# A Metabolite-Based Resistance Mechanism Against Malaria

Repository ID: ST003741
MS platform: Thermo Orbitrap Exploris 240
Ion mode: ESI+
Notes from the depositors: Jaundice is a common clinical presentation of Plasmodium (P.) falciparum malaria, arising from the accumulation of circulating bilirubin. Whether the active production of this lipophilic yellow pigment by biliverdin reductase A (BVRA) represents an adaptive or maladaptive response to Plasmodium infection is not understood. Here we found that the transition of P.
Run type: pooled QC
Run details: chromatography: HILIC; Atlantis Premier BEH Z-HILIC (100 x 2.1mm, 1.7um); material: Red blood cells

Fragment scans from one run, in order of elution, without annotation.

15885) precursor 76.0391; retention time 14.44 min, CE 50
```
40.183 901
51.279 769
69.526 999
73.172 819
76.040 792
```

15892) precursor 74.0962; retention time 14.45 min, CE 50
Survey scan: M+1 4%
```
46.065 105
74.096 999
```

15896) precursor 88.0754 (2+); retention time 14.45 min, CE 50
```
43.018 177
50.029 82
51.022 85
70.065 564
88.075 999
108.097 89
```

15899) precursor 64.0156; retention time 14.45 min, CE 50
```
49.984 999
56.808 923
```

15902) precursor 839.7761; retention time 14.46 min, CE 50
```
99.615 411
110.071 999
147.341 423
221.017 444
279.572 384
```

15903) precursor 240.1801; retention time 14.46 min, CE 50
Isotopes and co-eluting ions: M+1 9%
```
64.960 816
94.125 999
211.871 933
219.984 811
220.847 767
```

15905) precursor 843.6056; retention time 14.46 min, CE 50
```
500.634 999
```

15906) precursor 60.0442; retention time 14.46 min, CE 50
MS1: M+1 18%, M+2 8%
```
42.034 15
43.018 314
60.044 999
```

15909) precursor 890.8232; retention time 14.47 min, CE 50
```
428.247 295
466.277 231
467.185 416
494.268 246
541.284 218
553.312 343
630.677 231
637.334 314
654.361 943
655.356 271
678.367 254
693.385 402
742.074 280
749.437 356
767.445 999
768.441 539
813.415 399
820.495 276
831.469 302
843.475 258
866.499 530
```

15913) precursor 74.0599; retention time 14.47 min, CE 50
```
46.065 999
74.060 99
```

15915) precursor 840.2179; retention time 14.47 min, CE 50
```
110.071 999
120.081 367
211.032 158
647.527 169
```

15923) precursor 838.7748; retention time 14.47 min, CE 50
```
90.930 761
157.051 777
204.032 868
232.979 791
363.907 999
395.764 965
631.348 981
639.394 879
```

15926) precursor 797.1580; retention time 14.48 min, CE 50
```
462.244 267
553.312 349
621.857 293
637.351 377
654.364 731
655.359 376
693.900 342
749.448 461
767.438 999
768.437 294
```

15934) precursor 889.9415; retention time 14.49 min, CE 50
```
948.632 748
1050.537 725
1103.564 999
```

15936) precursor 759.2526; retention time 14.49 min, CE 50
```
409.744 968
745.130 999
```

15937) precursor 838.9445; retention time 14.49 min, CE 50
```
110.072 999
138.355 845
294.025 873
```

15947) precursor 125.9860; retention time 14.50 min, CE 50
```
84.959 398
85.872 235
92.047 242
101.971 233
108.045 999
```

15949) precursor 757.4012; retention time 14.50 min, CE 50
```
447.744 785
654.351 999
```

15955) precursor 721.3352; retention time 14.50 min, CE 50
```
415.466 999
465.062 981
604.041 898
693.681 974
```

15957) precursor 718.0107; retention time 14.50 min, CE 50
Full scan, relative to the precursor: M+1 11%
```
136.062 999
287.960 279
324.342 230
467.109 237
516.762 225
```

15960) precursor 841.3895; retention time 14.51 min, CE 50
```
425.217 235
462.236 235
467.192 285
476.256 336
497.219 263
524.252 250
538.229 305
553.311 252
631.362 238
637.345 317
654.358 815
726.387 403
759.924 253
767.442 999
768.449 451
772.424 521
772.921 293
775.106 282
807.433 330
814.414 379
```

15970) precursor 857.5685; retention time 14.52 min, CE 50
```
1013.852 760
2292.403 898
4404.042 999
```

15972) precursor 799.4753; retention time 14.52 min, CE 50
```
401.185 968
408.088 865
411.072 927
439.359 783
462.295 764
486.387 777
503.410 968
509.259 779
545.466 822
560.961 790
562.265 971
598.165 900
607.480 833
666.240 783
667.545 896
752.911 999
767.804 806
```

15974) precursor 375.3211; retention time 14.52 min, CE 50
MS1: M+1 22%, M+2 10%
```
50.126 999
67.660 865
136.999 929
303.185 926
311.130 992
```

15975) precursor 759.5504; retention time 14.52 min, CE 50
```
424.909 999
```

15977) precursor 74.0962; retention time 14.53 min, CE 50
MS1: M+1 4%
```
46.065 105
74.096 999
```

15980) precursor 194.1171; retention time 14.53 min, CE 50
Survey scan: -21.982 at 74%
```
58.065 265
107.049 141
135.044 999
194.118 530
```

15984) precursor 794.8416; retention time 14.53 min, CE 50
```
100.121 848
110.071 983
120.080 872
271.028 999
```

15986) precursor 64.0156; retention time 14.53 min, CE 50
```
41.043 999
```

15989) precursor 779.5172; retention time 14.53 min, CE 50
```
761.422 999
```

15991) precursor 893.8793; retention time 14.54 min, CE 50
```
425.204 905
518.670 910
544.037 999
648.236 966
```

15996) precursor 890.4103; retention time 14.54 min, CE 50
```
423.198 250
467.189 329
553.313 529
620.855 265
654.366 659
655.374 299
693.395 233
737.404 217
767.445 999
768.450 377
777.420 306
866.508 379
```

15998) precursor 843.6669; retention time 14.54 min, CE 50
```
428.230 999
```

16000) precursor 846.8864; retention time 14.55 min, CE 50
```
846.777 999
922.563 401
1324.237 421
1583.167 361
5358.748 440
5659.458 552
```

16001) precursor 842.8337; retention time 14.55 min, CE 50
```
970.468 864
970.744 999
```

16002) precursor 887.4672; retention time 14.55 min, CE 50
```
150.911 597
196.619 676
228.422 999
255.137 580
407.280 555
```

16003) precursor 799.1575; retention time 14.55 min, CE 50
```
617.906 999
```

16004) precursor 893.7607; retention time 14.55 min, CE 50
```
475.063 929
586.560 993
803.436 999
```

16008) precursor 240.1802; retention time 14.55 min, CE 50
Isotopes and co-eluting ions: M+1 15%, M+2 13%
```
50.994 606
63.338 574
72.308 537
166.306 595
228.411 593
228.436 999
```

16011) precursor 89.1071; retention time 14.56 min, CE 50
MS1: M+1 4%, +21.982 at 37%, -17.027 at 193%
```
72.081 999
```

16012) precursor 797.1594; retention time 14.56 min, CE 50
```
423.198 372
423.497 352
637.338 470
654.359 910
696.349 379
767.439 999
772.419 347
```

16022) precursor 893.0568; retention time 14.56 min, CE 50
```
469.315 999
823.405 934
```

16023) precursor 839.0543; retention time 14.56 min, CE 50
```
110.071 999
484.547 944
508.096 953
611.880 816
625.987 688
707.671 809
```

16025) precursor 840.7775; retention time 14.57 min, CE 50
```
620.512 417
654.364 763
655.353 527
767.437 999
```

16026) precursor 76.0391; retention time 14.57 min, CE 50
```
40.719 493
48.132 525
49.395 574
49.605 552
54.318 533
76.039 999
```

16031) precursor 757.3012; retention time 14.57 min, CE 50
```
672.750 999
```

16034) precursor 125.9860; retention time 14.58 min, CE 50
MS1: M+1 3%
```
53.962 392
84.960 510
108.044 999
```

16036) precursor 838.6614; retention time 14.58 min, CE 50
```
147.183 657
228.425 999
258.277 545
```

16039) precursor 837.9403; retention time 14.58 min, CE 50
```
110.071 999
174.138 436
299.128 518
347.187 409
```

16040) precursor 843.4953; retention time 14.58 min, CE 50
```
576.840 999
```

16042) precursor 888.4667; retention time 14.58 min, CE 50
```
110.071 999
120.081 454
365.722 487
674.486 399
```
